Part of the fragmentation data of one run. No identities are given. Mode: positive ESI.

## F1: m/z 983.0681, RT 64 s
[922.0088=100,944.0231=21,923.0258=16,555.4983=10,724.2138=10,367.1394=8,241.1038=8,527.6018=8,606.8708=8,753.9526=8]

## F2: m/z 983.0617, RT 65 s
[922.0115=100,943.9536=24,370.0417=18,492.0897=18,477.1289=16,726.8511=16,923.0119=15,922.3830=13,233.1358=13,538.1901=13]

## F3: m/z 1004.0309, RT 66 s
[943.9830=100,398.4244=20,435.9116=20,705.7911=19,249.1030=17,866.8565=16,594.1869=13,780.7083=13,642.8492=13,399.3789=12]

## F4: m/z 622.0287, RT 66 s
[622.0308=100,540.0021=10,494.0171=9,478.0052=9,417.1553=8,313.1786=8,469.8270=8,396.0491=8,351.1424=8,444.0741=7]

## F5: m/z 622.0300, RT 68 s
[622.0322=100,540.0065=25,354.9831=20,405.9851=19,391.0986=17,373.9631=16,477.9883=15,415.9712=15,331.9644=14,299.0205=13]

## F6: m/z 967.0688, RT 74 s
[922.0120=100,674.5357=22,670.4496=22,293.1130=18,741.5416=17,749.1024=17,785.0154=15,379.1038=15,768.9380=14,631.9255=14]

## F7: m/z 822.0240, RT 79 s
[822.0192=100,692.3152=12,541.1469=9,228.0305=8,459.8625=8,572.3910=7,627.0045=7,493.0197=7,694.0391=7,605.7286=7]

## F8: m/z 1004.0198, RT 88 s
[943.9883=100,944.9957=26,783.9332=26,473.1385=23,369.0706=22,326.1092=20,705.0532=20,852.1794=20,834.9802=18,498.0015=18]

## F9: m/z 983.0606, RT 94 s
[922.0061=100,923.0128=31,944.0309=24,943.9893=24,518.9230=13,418.0244=11,715.5125=11,595.9465=11,649.8597=10,674.8102=10]

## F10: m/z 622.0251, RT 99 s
[622.0282=100,403.0031=12,492.0478=10,331.9527=10,314.0105=10,251.0179=8,327.0189=8,445.0908=8,336.7619=7,526.8986=7]

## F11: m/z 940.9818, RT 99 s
[498.5038=100,902.0108=78,662.9102=76,668.8398=71,484.8091=68,249.0719=68,334.1016=66,652.9559=66,764.4080=63,537.0703=62]

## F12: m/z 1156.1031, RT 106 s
[944.0073=100,237.1102=18,585.3556=18,812.7885=16,858.8969=15,232.9312=13,785.5970=13,992.0021=13,846.9853=12,926.9507=12]

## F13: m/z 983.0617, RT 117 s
[922.0117=100,923.0105=30,453.4153=13,730.4845=13,613.9326=11,587.4990=10,415.8788=9,525.0008=9,922.1703=9,731.0041=9]

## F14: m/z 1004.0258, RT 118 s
[943.9913=100,404.9883=14,364.9239=14,310.0049=13,590.5748=12,309.1649=11,482.9534=11,922.0504=11,501.8185=11,489.9354=11]

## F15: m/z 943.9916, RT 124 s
[943.9929=100,724.4581=8,426.1544=8,771.1103=7,774.0654=7,240.8824=6,480.4684=6,293.1678=6,585.8074=6,940.9760=6]

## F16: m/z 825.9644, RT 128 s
[825.9658=100,822.0084=22,412.0930=14,599.5743=13,530.8574=12,338.1248=12,570.9100=10,476.0673=10,693.9494=8,527.7400=8]

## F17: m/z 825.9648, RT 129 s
[825.9647=100,506.0799=16,590.8015=15,421.1538=13,589.1573=12,528.1302=11,525.0288=11,336.1345=10,617.8954=10,675.0745=9]

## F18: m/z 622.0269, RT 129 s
[622.0289=100,540.0016=27,433.9559=14,265.1041=12,452.9579=12,475.9905=12,455.2255=11,308.0806=10,475.1475=10,447.0258=10]

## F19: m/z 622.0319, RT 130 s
[622.0334=100,477.9826=20,352.9560=20,429.5113=18,540.0095=17,339.9246=14,446.1109=13,392.9796=13,305.1051=13,317.9766=12]

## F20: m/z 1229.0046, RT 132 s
[1229.0176=100,664.1002=15,943.9883=13,526.2330=12,872.7263=12,790.0554=11,1032.8322=11,894.7742=11,970.6462=11,985.8086=9]

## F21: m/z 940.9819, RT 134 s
[393.4674=100,498.9929=94,235.1095=86,631.9017=73,644.8672=68,861.1666=63,789.9897=61,737.9644=59,778.9647=59,263.0870=58]

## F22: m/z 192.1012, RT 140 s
[192.1012=100,102.8332=4]

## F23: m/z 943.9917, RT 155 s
[943.9944=100,881.9489=22,651.8596=16,745.5058=15,253.1293=14,780.0783=14,789.3988=14,489.4897=13,395.4861=13,393.0267=12]

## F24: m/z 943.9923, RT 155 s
[943.9841=100,801.5477=15,278.9952=13,381.4715=13,647.1474=13,576.5522=13,569.4290=12,442.4943=12,433.1182=12,301.0941=11]

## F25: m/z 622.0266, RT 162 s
[622.0298=100,540.0035=15,213.0184=11,405.1053=10,584.3101=10,483.1567=10,530.5103=10,418.0458=9,327.1740=9,456.1074=9]

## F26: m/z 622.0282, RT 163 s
[622.0335=100,203.0288=21,493.0787=17,317.1105=17,441.1581=16,432.9049=15,338.1127=15,577.0220=15,246.9171=14,540.0109=14]

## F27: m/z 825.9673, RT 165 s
[825.9654=100,661.6342=18,656.6467=17,788.9138=16,359.1785=15,659.2156=14,350.1807=12,822.0198=12,766.0729=12,447.1284=12]

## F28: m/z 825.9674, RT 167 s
[825.9698=100,476.1192=15,613.6788=11,654.5903=11,590.9163=11,623.7991=11,445.0717=11,430.1625=10,643.1085=9,299.1670=9]

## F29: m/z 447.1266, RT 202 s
[447.1264=100,312.2213=12,243.0509=12,242.9259=11,367.1521=10,431.1243=10,177.0475=10,262.0674=9,333.2297=9,277.1462=9]

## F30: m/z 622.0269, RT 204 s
[622.0321=100,540.0049=24,313.1944=12,369.0537=12,423.1619=12,393.9907=11,275.1295=11,311.1805=10,349.1984=10,384.1571=10]

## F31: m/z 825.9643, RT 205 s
[825.9760=100,505.1304=28,250.1136=23,341.1290=21,506.1212=21,268.1364=18,521.5304=18,272.1794=18,269.0883=17,661.5745=17]

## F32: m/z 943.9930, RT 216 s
[943.9923=100,448.0783=18,499.0170=17,545.2148=16,879.2402=15,369.1334=14,417.9772=14,361.9945=14,689.9984=14,782.0897=13]

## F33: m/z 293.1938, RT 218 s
[230.1062=100,248.1207=34,212.0929=32,202.1087=24,212.0487=20,258.1236=18,239.1181=17,230.0823=16,240.1069=15,218.1247=15]

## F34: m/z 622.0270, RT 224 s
[622.0250=100,540.0000=28,435.1552=22,300.8463=21,237.1615=17,414.0387=16,519.1785=16,363.0939=16,339.9449=16,468.9967=15]

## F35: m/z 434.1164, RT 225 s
[287.0546=100,288.0609=23,318.9061=10,278.9955=9,356.9601=9,259.1090=8,300.1686=8,293.1218=8,381.2144=8,196.1029=7]

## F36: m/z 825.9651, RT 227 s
[825.9626=100,652.4251=26,297.1253=26,681.0264=23,340.9424=23,551.3143=21,822.0101=21,646.6885=21,665.2222=21,447.9853=19]

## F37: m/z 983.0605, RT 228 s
[922.0009=100,535.2559=27,446.1545=22,330.1435=22,355.1099=21,551.1227=19,517.7021=18,505.2278=18,514.2214=17,675.0255=16]

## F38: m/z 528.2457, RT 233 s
[528.2380=100,250.0776=60,398.1644=30,336.9646=20,379.1312=19,225.0374=17,463.2029=17,235.1323=17,510.2298=17,395.4814=17]

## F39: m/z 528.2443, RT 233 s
[528.2405=100,317.0597=21,301.1505=19,315.1775=18,356.1091=18,357.1220=17,222.0903=16,223.1465=15,231.1877=15,433.2168=15]

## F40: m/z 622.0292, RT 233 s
[622.0287=100,419.2448=20,506.1528=20,517.1175=18,414.2690=16,308.0487=15,207.0219=15,309.0677=15,455.8900=14,568.2271=13]

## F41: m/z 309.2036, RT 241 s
[309.2033=100,293.1604=19,237.0237=13,228.2328=10,187.1121=10,247.0914=9,218.8660=9,231.1455=8,179.1095=8,153.0629=8]

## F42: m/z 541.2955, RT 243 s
[541.2969=100,508.1983=24,252.1013=24,399.2112=21,539.2578=18,296.0933=18,457.2499=18,219.1370=17,267.0822=17,445.0886=17]

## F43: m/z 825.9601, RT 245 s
[825.9621=100,511.2894=18,589.1998=16,278.1638=15,823.0129=15,605.8775=15,227.1832=15,377.1172=15,822.0157=15,273.1063=14]

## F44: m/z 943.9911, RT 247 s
[943.9849=100,513.3319=19,353.1780=16,369.6558=16,371.8799=15,528.2664=14,501.6631=13,679.9006=12,207.1395=12,293.1344=12]

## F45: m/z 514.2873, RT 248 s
[335.2387=100,261.1640=39,208.0638=26,253.1535=25,235.0168=20,185.1581=20,211.1485=19,331.2102=18,241.1546=18,334.1472=17]

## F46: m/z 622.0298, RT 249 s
[622.0274=100,525.1324=12,429.1221=11,494.7008=11,243.1048=10,607.3431=10,552.2385=10,393.9799=10,190.1086=10,331.6503=10]

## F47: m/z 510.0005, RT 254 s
[395.4808=100,442.4885=94,451.4951=82,291.1723=81,327.1927=72,450.1833=72,303.0720=69,496.2508=69,453.2572=68,457.2138=67]

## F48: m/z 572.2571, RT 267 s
[554.2426=100,572.2568=78,555.2461=22,428.2010=22,556.2619=20,248.1168=19,350.0463=18,348.1375=17,556.2314=17,370.9837=17]

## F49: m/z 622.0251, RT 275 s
[622.0244=100,619.3149=28,204.9850=23,571.2028=21,313.0986=20,237.1310=20,330.9536=19,267.2212=18,344.2011=18,337.1053=18]

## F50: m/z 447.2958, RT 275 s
[447.2931=100,271.1758=30,301.1833=25,245.1155=24,330.1570=21,265.0946=20,229.1180=20,323.0785=17,212.8818=16,277.1867=16]

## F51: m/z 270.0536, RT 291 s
[270.0562=100,247.0544=12,195.1316=11,251.1543=10,212.0468=10,268.2747=9,192.9119=8,199.0896=7,187.1508=7]

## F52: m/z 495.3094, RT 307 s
[437.2675=100,495.3042=84,301.1422=21,463.3044=20,271.2137=17,388.6645=15,438.2506=15,297.0202=14,412.3268=14,431.2679=14]

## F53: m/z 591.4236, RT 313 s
[441.3733=100,423.3607=40,459.3839=38,424.3598=37,442.3748=33,201.1651=29,217.1940=25,405.3531=24,406.3503=15,221.1884=14]

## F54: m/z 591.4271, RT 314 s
[441.3731=100,423.3624=52,442.3781=34,189.1630=28,589.3368=25,481.1984=20,303.1618=20,207.1692=20,319.0879=19,177.1597=19]

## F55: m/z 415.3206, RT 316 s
[415.3243=100,397.3094=44,173.0894=36,217.1916=29,257.1923=22,237.1653=20,263.1781=17,359.2413=17,225.1655=16,295.2434=16]

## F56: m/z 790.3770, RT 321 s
[409.1613=100,387.1774=60,267.1219=23,494.1348=7,424.0579=7,498.9867=7,389.1905=7,729.9856=7,388.1848=7,680.9732=7]

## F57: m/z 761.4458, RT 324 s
[761.4409=100,473.1333=12,695.0723=9,220.0816=8,402.7916=8,524.9808=8,422.3542=8,515.3004=8,377.2268=8,698.2644=7]

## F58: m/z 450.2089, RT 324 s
[390.1910=100,450.2091=77,330.1677=66,188.1414=43,331.1739=30,270.1507=17,391.1920=17,183.1109=15,355.2143=13,448.2986=13]

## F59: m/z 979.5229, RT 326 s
[979.5280=100,921.9955=10,299.1180=6,874.6565=6,720.2816=5,812.2498=5,456.1113=5,641.0464=5,853.7103=5,263.0202=5]

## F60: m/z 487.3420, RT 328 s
[487.3456=100,441.3393=31,469.3291=25,187.1480=18,261.1440=15,207.1734=15,229.1583=14,423.3236=13,405.3122=13,485.3211=12]

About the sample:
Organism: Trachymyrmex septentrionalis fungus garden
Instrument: maXis
Study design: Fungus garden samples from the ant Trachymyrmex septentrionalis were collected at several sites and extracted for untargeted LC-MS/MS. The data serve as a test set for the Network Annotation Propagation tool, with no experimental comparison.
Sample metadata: extract: dichloromethane/methanol; material: fungus garden; method: C18 reversed phase, ESI, maXis Q-TOF
Title: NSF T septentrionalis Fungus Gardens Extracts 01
